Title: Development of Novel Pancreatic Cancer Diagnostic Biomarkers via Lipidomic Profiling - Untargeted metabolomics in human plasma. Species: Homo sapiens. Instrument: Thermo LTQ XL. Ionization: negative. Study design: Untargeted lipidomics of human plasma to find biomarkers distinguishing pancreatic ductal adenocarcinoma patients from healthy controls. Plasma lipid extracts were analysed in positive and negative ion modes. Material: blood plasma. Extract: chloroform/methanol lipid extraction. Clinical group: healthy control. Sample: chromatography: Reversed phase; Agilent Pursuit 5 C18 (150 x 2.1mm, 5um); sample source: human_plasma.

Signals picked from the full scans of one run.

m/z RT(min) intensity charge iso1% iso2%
243.2 8.60 2.1e4 - - -
215.2 8.64 2.6e4 - - -
113.0 8.66 4.2e5 - - -
181.0 8.66 4.7e4 - - -
726.5 8.66 4.7e4 1 49 -
159.0 8.66 3.5e4 - - -
138.0 8.66 2.7e4 - - -
344.0 8.66 2.0e4 - - -
157.0 8.66 2.0e4 - - -
249.0 8.69 3.1e4 - - -
130.0 8.69 1.8e4 - - -
271.2 8.72 1.6e4 - - -
219.0 8.74 1.8e4 - - -
803.6 8.84 6.3e4 1 48 -
111.0 8.90 2.0e4 - - -
103.0 8.99 1.8e4 - - -
129.0 9.00 2.8e4 - - -
832.6 9.02 7.1e4 1 46 -
829.6 9.02 3.4e4 1 51 -
115.1 9.10 1.3e4 - - -
855.7 9.14 7.0e4 1 49 -
219.0 9.23 2.0e4 - - -
175.0 9.29 2.3e4 - - -
257.2 9.34 2.7e4 - - -
173.1 9.36 1.1e5 - - -
187.1 9.36 5.7e4 - - -
159.0 9.36 4.4e4 - - -
145.1 9.36 4.3e4 - - -
215.2 9.36 3.3e4 - - -
271.2 9.36 2.2e4 - - -
229.2 9.40 3.7e4 - - -
690.6 9.47 2.7e4 - - -
271.2 9.66 2.0e4 - - -
139.0 9.69 2.4e4 - - -
187.1 9.76 4.9e4 - - -
293.2 9.80 2.5e4 - - -
344.0 9.80 2.4e4 - - -
843.7 9.81 2.8e4 - - -
113.0 10.08 6.9e5 - - -
181.0 10.08 1.3e5 - - -
